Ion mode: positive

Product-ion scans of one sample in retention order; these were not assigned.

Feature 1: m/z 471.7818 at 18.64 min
200.949 100
204.960 18
208.898 19
209.880 30
213.885 16
217.117 18
226.888 33
232.070 18
236.882 18
240.888 38
251.864 28
254.924 16
256.108 18
259.233 16
262.924 17
268.880 16
268.916 38
281.808 18
283.816 17
294.921 90
306.909 32
334.826 16
335.161 16
336.933 17
351.043 19
357.929 18
381.801 27
381.819 20
385.826 31
402.888 17
403.075 19
413.870 19
430.797 18
444.858 18
444.897 20
469.317 27

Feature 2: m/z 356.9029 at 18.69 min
195.076 16
202.960 19
204.936 17
214.024 19
218.873 21
220.936 100
222.886 17
222.970 16
227.912 20
232.105 20
238.073 17
238.953 19
242.873 26
242.938 16
246.045 16
276.911 18
279.011 19
284.724 27
288.181 26
288.914 18
290.890 22
296.295 19
298.011 26
303.305 49
306.021 18
316.733 26
321.351 21
324.327 16
338.351 51
339.219 18
339.261 17
339.326 19
341.091 19
342.191 22
354.286 27
355.220 17

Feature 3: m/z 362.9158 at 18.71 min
199.927 25
205.057 25
206.865 21
206.893 22
208.882 27
218.869 100
220.868 22
225.090 21
225.885 24
225.952 22
226.953 94
226.984 22
228.220 22
231.935 21
247.935 23
254.902 27
254.987 21
264.881 24
264.914 22
271.229 23
275.692 38
281.921 23
294.291 23
295.937 28
295.958 22
296.846 27
296.957 22
303.183 32
309.900 40
322.945 27
324.904 23
335.951 24
336.818 22
336.924 44
337.917 24
361.261 21

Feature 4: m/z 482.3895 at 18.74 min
200.952 12
205.055 11
206.926 10
226.952 17
232.938 11
238.872 10
246.895 10
250.163 13
265.048 10
272.906 10
280.825 10
283.179 100
284.189 17
284.817 10
292.880 10
294.782 11
300.067 10
306.857 11
334.804 10
337.218 18
338.889 12
346.945 10
353.920 12
360.890 13
361.020 13
369.913 12
378.881 10
383.919 12
384.993 10
413.848 12
415.912 14
444.894 12
452.973 14
462.092 11
464.933 12
465.378 16

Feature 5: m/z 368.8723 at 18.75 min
199.151 9
203.071 9
206.909 11
222.934 12
232.909 100
234.893 9
246.958 9
249.901 10
250.916 11
254.953 10
254.990 10
265.918 9
265.953 10
266.980 10
268.262 26
268.281 13
268.880 11
268.980 12
270.952 12
271.204 13
272.888 9
284.941 10
298.807 10
299.032 11
300.894 33
301.190 10
301.211 15
306.857 10
310.944 9
311.016 11
321.011 10
324.832 10
324.974 29
327.179 10
354.756 13
367.265 11

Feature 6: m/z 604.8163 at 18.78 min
194.935 18
204.970 24
226.952 100
226.973 32
241.939 18
253.939 27
262.921 32
263.197 39
266.008 17
267.924 18
287.949 18
294.941 30
308.944 17
317.112 17
327.946 22
336.801 18
347.937 25
355.901 18
360.915 19
370.884 22
382.831 17
398.882 34
408.889 18
422.856 20
432.886 24
437.316 18
450.861 24
474.940 25
489.808 25
490.906 17
507.822 17
513.776 19
536.853 55
539.243 17
553.848 20
557.860 19

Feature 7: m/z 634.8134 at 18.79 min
206.946 22
226.955 100
227.159 20
245.032 20
248.963 22
250.894 37
265.931 23
269.930 20
273.176 24
276.850 20
285.820 31
288.948 21
294.879 30
325.020 29
331.925 33
336.809 52
340.791 20
362.923 47
366.892 21
374.830 42
381.795 21
399.895 20
430.916 28
448.251 20
456.898 20
457.895 45
458.888 29
463.251 21
464.940 23
482.178 23
496.853 22
498.836 32
501.954 20
556.427 24
562.746 20
562.797 20

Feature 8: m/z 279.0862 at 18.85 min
195.005 12
196.998 12
197.887 10
201.046 100
202.058 9
202.999 8
204.962 12
205.022 9
205.085 9
215.015 9
219.054 28
219.077 9
219.092 7
219.170 6
221.023 8
221.057 6
221.109 10
225.235 5
226.883 10
237.040 7
238.057 7
238.069 11
238.154 13
240.171 9
244.996 6
245.166 5
246.045 7
250.975 8
258.975 8
259.236 5
260.047 7
260.198 11
263.120 5
268.330 4
277.161 8

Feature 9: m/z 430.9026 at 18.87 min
195.099 7
201.167 8
209.119 7
218.153 8
221.157 7
222.064 9
226.903 7
226.951 100
230.957 8
234.905 7
236.906 8
245.135 7
247.952 9
258.867 11
263.915 9
292.917 8
294.879 13
294.937 9
299.257 7
302.901 8
303.237 7
306.857 7
315.914 7
331.925 7
347.915 7
348.941 7
350.874 10
360.956 9
361.718 7
362.869 7
362.927 7
374.247 7
377.173 7
388.992 7
413.269 8
429.286 7

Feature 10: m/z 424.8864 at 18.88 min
206.049 18
217.105 16
220.935 91
221.936 21
236.873 18
239.142 36
239.151 45
246.033 17
252.940 21
256.971 18
266.893 18
270.939 18
279.915 19
288.924 100
288.941 18
289.000 20
290.924 17
293.918 21
294.882 29
307.944 17
312.947 19
313.857 18
320.880 19
329.995 18
331.917 33
331.931 26
332.905 18
344.855 17
350.908 23
356.923 48
356.999 29
358.974 27
366.869 18
371.947 18
378.915 30
379.060 19

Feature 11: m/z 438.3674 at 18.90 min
197.893 7
198.896 6
211.027 7
218.920 9
224.966 6
226.954 7
232.912 23
238.158 6
239.149 100
240.159 8
245.958 7
255.161 7
266.875 6
274.935 7
274.950 10
290.871 6
290.942 6
300.903 15
300.986 6
301.958 7
304.978 10
306.203 6
310.965 7
312.855 6
319.975 7
322.891 9
322.918 8
358.928 6
359.182 10
377.066 7
379.165 6
382.948 17
393.373 6
407.853 6
409.948 10
426.793 7

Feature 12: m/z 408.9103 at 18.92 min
195.125 100
200.926 12
203.121 7
204.984 7
214.943 7
225.055 8
226.954 14
238.889 9
245.970 8
249.950 9
250.199 9
255.909 7
263.140 10
265.951 7
266.168 9
268.909 13
272.949 22
274.946 16
284.998 7
300.919 7
306.806 8
319.048 8
322.898 9
327.262 7
328.889 8
335.928 8
340.037 7
349.851 7
353.131 7
360.336 7
364.866 8
369.092 9
381.948 7
384.000 7
406.327 7
407.226 7

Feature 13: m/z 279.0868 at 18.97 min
196.003 12
200.950 10
201.048 100
201.095 13
201.175 10
201.191 10
202.054 20
204.041 12
205.024 12
206.913 12
209.086 14
216.902 9
218.110 12
219.031 15
219.043 16
219.057 97
219.165 12
219.210 10
220.931 20
222.959 20
230.064 10
232.945 12
233.156 15
233.202 11
234.157 11
237.047 8
237.273 7
248.109 10
250.182 10
255.902 13
260.900 11
262.125 9
264.276 10
277.074 18
277.161 15
277.242 13

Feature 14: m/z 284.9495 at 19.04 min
197.878 56
198.959 100
199.953 22
200.935 35
202.034 43
202.936 44
203.923 46
205.098 44
209.055 43
213.946 59
216.927 43
218.886 39
218.920 37
219.145 41
224.957 44
225.055 48
225.214 52
225.225 63
227.958 50
228.946 46
233.223 46
243.152 26
244.022 72
244.907 83
246.958 46
246.972 56
256.971 41
257.040 54
266.191 43
267.168 50
269.251 56

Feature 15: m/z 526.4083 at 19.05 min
198.956 16
200.954 21
214.932 9
216.925 21
226.943 22
226.956 44
261.943 10
275.885 9
275.921 9
278.947 9
283.868 11
288.917 9
299.001 12
303.810 10
327.203 100
327.233 10
328.219 17
334.896 10
335.931 9
361.894 10
364.355 11
370.797 11
398.234 9
408.855 9
413.911 14
431.918 15
448.810 15
450.796 10
451.297 9
460.803 10
460.823 10
468.873 20
481.845 10
481.902 9
496.792 9
523.607 13

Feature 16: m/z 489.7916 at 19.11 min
200.141 17
200.954 17
201.951 17
226.952 66
233.106 21
253.942 17
258.199 18
283.801 33
284.812 17
284.996 21
288.921 100
293.016 21
299.818 17
306.921 21
312.955 20
328.845 17
331.923 34
336.807 18
341.823 18
352.894 25
356.187 21
356.843 18
366.892 19
380.854 22
380.870 34
381.795 19
389.884 19
405.874 20
406.787 17
409.314 18
413.857 18
422.035 18
422.892 37
445.898 21
463.989 20
465.944 18

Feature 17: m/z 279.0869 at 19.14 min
195.020 9
195.998 10
196.011 10
197.016 13
201.046 62
201.071 11
202.047 12
203.001 23
203.017 15
203.038 11
203.055 22
203.074 16
204.919 11
205.017 16
207.085 11
213.002 13
219.058 100
219.088 11
220.041 9
221.014 16
224.236 15
234.080 10
234.935 13
238.052 10
239.916 28
243.143 9
245.042 11
247.059 15
247.143 10
250.177 24
260.166 13
260.225 14
268.980 10
277.005 10
277.181 11
277.257 11

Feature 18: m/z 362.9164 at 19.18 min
207.140 21
213.885 30
218.865 39
219.904 21
225.057 39
226.951 100
226.971 34
226.991 20
228.951 19
230.901 24
231.916 26
232.945 23
236.877 26
238.880 19
239.164 21
243.014 24
246.138 29
253.257 19
263.908 19
267.123 22
274.935 19
274.948 21
277.138 19
287.903 19
288.836 22
292.964 18
294.878 27
294.935 19
306.852 34
312.896 40
316.979 21
319.964 21
321.917 22
326.869 21
345.137 24
349.141 22

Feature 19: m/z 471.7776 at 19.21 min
195.125 24
198.898 23
200.952 65
216.968 22
222.162 25
226.954 45
238.885 39
250.945 22
270.949 25
273.108 31
283.180 58
284.181 33
294.926 39
305.940 23
306.851 25
308.938 30
318.925 30
326.904 25
328.926 28
338.813 27
357.946 26
374.867 23
375.828 25
382.873 30
382.927 25
386.933 24
388.875 23
400.259 23
402.000 28
407.022 23
413.262 60
426.212 24
443.856 41
444.955 23
469.332 100
469.368 34

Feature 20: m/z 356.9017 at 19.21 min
205.954 16
208.913 18
209.968 16
211.151 19
211.937 17
216.972 15
217.959 18
220.936 100
220.962 27
222.943 16
225.062 16
236.929 19
238.951 16
238.986 16
250.054 19
254.286 15
256.914 18
265.180 19
265.936 16
268.187 18
270.957 15
283.223 18
288.170 16
288.926 26
296.222 19
305.871 16
309.008 18
314.930 17
321.330 26
327.104 15
338.344 30
339.165 17
339.340 17
340.350 19
342.166 16
355.249 19

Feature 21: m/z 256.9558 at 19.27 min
195.138 83
196.945 97
199.060 93
201.002 57
206.082 67
215.008 100
216.954 83
217.202 50
217.984 77
221.891 77
225.051 90
226.088 73
226.180 87
240.161 87
241.159 90
251.902 70
255.153 77
255.212 77

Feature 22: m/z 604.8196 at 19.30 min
222.904 12
225.005 14
226.949 100
234.019 12
236.875 17
243.943 16
244.951 12
257.157 13
262.978 12
275.194 12
281.158 16
284.962 24
288.923 26
300.951 13
303.930 13
312.894 12
326.061 13
334.880 14
336.282 13
342.927 12
375.015 13
385.862 12
398.906 12
417.756 12
426.069 12
426.850 13
428.940 12
468.827 14
468.876 13
480.930 16
485.810 13
489.803 14
531.785 18
536.853 71
538.849 12
578.568 13

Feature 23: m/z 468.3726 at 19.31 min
195.125 16
200.870 15
207.056 16
218.870 15
239.149 16
260.952 15
262.926 39
268.115 18
283.159 28
283.178 100
284.213 16
286.238 19
286.839 14
288.924 15
294.924 21
318.851 17
330.915 23
331.925 15
338.821 17
344.870 17
344.927 15
352.875 17
353.900 18
354.813 16
355.903 26
357.946 15
366.948 14
375.157 16
380.188 17
411.904 17
413.378 16
415.356 16
418.238 16
421.880 17
451.365 15
451.394 16

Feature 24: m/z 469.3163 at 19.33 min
209.165 16
215.204 17
226.948 28
227.958 15
232.929 21
239.161 15
252.977 14
255.976 15
258.965 25
262.925 51
283.174 100
283.208 29
288.930 19
302.912 14
302.994 16
321.894 29
326.847 15
329.175 15
330.915 37
332.947 16
333.942 16
343.229 16
372.818 15
373.348 16
381.801 15
385.742 20
391.239 16
393.817 17
409.791 18
410.823 15
412.883 21
413.272 15
415.968 15
426.847 15
440.921 15
452.341 16

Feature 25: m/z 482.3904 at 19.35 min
197.095 11
202.993 12
203.069 12
208.913 11
211.108 12
225.894 13
226.956 14
227.091 12
227.222 10
243.167 11
256.929 11
272.946 11
278.903 28
278.964 16
283.181 100
284.195 20
288.870 11
288.920 17
292.093 10
310.180 10
327.198 10
331.953 11
346.921 21
348.913 11
368.887 17
369.927 10
384.966 12
405.140 13
421.044 11
431.878 12
432.419 11
448.903 10
460.126 11
465.374 16
471.917 10
478.865 16

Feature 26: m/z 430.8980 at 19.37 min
215.997 4
219.973 5
226.953 100
226.976 12
226.992 10
234.152 4
244.070 6
270.179 6
274.940 4
278.043 5
278.978 5
281.004 5
281.120 5
292.873 8
292.943 6
292.964 5
294.883 29
299.898 6
308.169 6
316.981 5
328.871 7
345.817 5
348.853 5
354.076 5
354.917 5
362.857 6
362.871 8
364.983 6
371.041 5
371.944 5
376.986 5
387.949 5
400.899 5
415.262 13
415.310 5
428.173 5

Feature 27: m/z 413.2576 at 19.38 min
194.943 10
201.182 8
204.930 10
210.909 8
211.103 11
220.888 12
225.173 11
225.216 10
234.924 9
252.091 9
253.030 12
258.121 8
258.930 8
271.154 8
277.900 9
299.922 14
300.903 9
301.150 9
303.855 10
303.932 9
309.862 9
310.701 13
329.317 8
331.223 10
338.878 8
338.940 9
340.833 10
342.951 10
364.872 9
372.033 10
381.048 9
382.978 9
383.094 10
386.885 9
394.327 10
413.262 100

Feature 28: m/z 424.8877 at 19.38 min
195.123 19
197.230 10
220.875 12
220.932 46
220.957 14
221.141 10
221.939 13
226.952 14
232.919 13
232.956 22
239.149 100
239.171 10
245.119 19
252.136 18
261.944 12
263.908 12
265.168 12
266.153 10
268.905 18
288.923 59
290.976 12
296.891 10
301.041 11
302.933 10
311.000 12
311.905 11
315.946 12
327.206 11
331.925 16
338.974 10
344.006 10
344.898 11
348.924 12
354.903 13
397.077 12
410.448 12

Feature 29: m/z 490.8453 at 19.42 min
200.954 25
203.130 21
211.038 17
218.961 18
220.937 29
226.953 59
229.141 19
240.883 17
254.936 18
255.865 18
288.925 100
288.936 61
290.203 21
291.681 21
300.943 18
323.964 17
326.816 18
332.966 20
337.234 17
353.834 18
355.118 18
356.222 18
358.108 20
385.796 18
393.878 18
405.861 24
428.801 28
430.870 18
443.890 19
461.115 19
462.168 19
467.859 19
471.784 26
471.821 28
473.755 19
475.147 55

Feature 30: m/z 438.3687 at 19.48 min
195.146 9
220.934 15
232.910 14
234.912 10
239.149 100
239.193 17
240.154 8
241.194 10
246.912 7
249.195 9
254.887 10
262.842 8
262.919 8
270.952 8
273.068 9
274.864 9
283.179 8
286.939 8
288.927 7
300.898 12
304.883 9
304.975 7
310.914 8
322.890 12
340.896 11
350.957 9
356.291 10
356.939 8
359.227 8
362.945 8
363.937 14
364.857 10
381.935 21
390.897 9
401.408 9
421.324 9

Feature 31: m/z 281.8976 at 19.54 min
195.072 12
196.005 17
197.786 7
198.014 18
198.963 11
199.071 19
201.046 28
204.923 14
204.949 9
209.930 10
210.902 16
211.045 16
213.008 13
213.927 30
216.925 12
216.936 13
220.038 15
221.045 14
224.264 8
226.986 13
227.083 13
227.129 13
228.275 7
236.014 12
241.958 13
242.947 15
243.081 8
249.217 12
250.179 35
254.936 12
254.978 38
267.163 15
279.096 15
280.097 100
280.135 12
280.268 12

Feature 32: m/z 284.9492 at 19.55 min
198.913 73
203.093 51
204.919 54
207.916 78
210.860 59
211.937 76
213.098 59
215.055 62
215.925 62
217.871 43
219.176 68
219.932 65
222.096 81
222.977 51
228.203 89
228.951 78
231.133 81
233.130 70
239.964 76
241.956 68
244.896 92
244.965 100
245.121 65
249.094 78
250.795 46
251.205 70
253.067 59
255.978 59
257.976 49
268.132 68
269.274 49
276.020 65
281.924 51
283.076 76
283.118 57
283.143 59

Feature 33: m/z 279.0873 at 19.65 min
194.997 14
196.005 10
197.011 12
201.044 85
202.047 15
202.073 12
203.004 14
203.014 13
205.019 11
205.932 14
206.102 10
213.131 16
219.054 100
219.072 29
219.172 12
221.991 10
223.023 16
231.031 13
234.729 9
236.025 18
236.042 9
236.117 10
238.045 10
246.989 10
249.974 15
250.180 14
250.960 7
259.169 12
261.751 8
262.177 12
266.148 13
269.141 17

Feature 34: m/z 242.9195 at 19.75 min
195.014 21
196.921 41
196.966 17
207.021 30
209.179 30
212.049 43
213.058 30
214.984 26
216.932 31
225.978 17
226.181 100
226.947 26
232.964 30
241.244 26

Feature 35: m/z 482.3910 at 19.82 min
200.956 6
210.925 6
214.975 6
215.089 6
221.139 7
222.945 6
232.936 6
248.877 9
256.966 7
275.021 6
275.936 6
283.156 16
283.176 100
288.932 6
293.860 6
306.856 10
329.245 6
334.930 6
336.796 7
346.085 6
370.912 6
378.116 6
384.933 8
392.952 6
405.920 7
411.357 6
414.256 6
414.889 6
414.916 7
417.193 7
419.370 6
425.864 7
431.391 6
447.196 8
460.254 6
465.375 6

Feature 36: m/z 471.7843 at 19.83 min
200.951 92
200.983 58
208.139 25
213.071 25
218.918 24
219.052 25
223.112 29
226.950 60
238.951 26
254.003 26
258.975 27
265.083 31
268.885 27
269.990 31
279.103 28
280.920 30
283.177 24
284.190 24
286.924 30
295.929 28
299.853 24
302.914 33
336.932 48
355.869 45
361.357 30
361.881 27
368.886 36
371.224 34
372.869 25
375.940 24
380.179 27
391.802 28
399.840 25
413.132 28
456.875 25
469.338 100

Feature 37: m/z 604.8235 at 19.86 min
194.943 10
220.934 22
226.953 100
227.954 15
253.198 12
263.950 10
288.921 23
288.931 26
288.956 16
329.765 14
330.914 17
374.914 11
374.959 11
387.846 10
388.872 10
398.824 13
398.897 10
413.907 10
420.894 10
421.889 12
421.911 11
422.846 10
437.783 10
479.811 10
512.919 12
516.844 10
536.841 32
536.856 32
538.845 18
557.836 10
560.894 16
565.818 13
579.084 10
590.869 11
592.362 12
602.280 12

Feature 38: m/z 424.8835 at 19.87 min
195.132 16
199.112 9
218.943 9
220.936 72
220.975 12
226.896 9
239.151 55
240.097 9
240.155 11
242.149 9
245.115 13
264.054 10
274.935 11
278.878 9
288.690 15
288.925 100
290.879 17
300.902 14
302.904 9
304.860 10
309.878 9
311.930 9
326.885 10
326.938 11
326.977 9
329.929 12
331.917 19
333.931 10
353.891 9
357.156 12
358.859 9
366.119 9
367.947 18
387.316 12
389.115 13
396.919 9

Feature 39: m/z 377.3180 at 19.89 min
195.131 25
208.885 36
218.870 21
220.109 21
224.897 20
225.154 19
225.904 21
226.889 64
237.026 21
237.068 20
250.090 37
254.889 39
268.932 27
279.190 25
282.923 38
291.958 31
292.799 28
292.951 22
296.941 21
308.885 22
310.914 25
310.929 35
315.128 21
319.226 20
319.932 28
324.879 25
330.696 24
337.971 100
341.266 21
343.268 29
347.133 45
352.689 41
362.184 20
362.918 21
363.829 24
364.279 36

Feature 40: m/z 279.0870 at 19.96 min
194.888 7
200.789 6
201.015 13
201.049 100
201.065 19
201.139 9
201.217 11
202.052 9
203.051 13
203.193 10
205.024 14
205.048 9
207.874 14
208.889 8
210.087 6
210.911 7
214.011 5
215.986 10
219.030 18
219.056 79
219.074 21
220.063 8
227.963 7
236.032 9
242.077 9
245.159 12
249.190 7
264.099 5
264.911 5
277.181 8
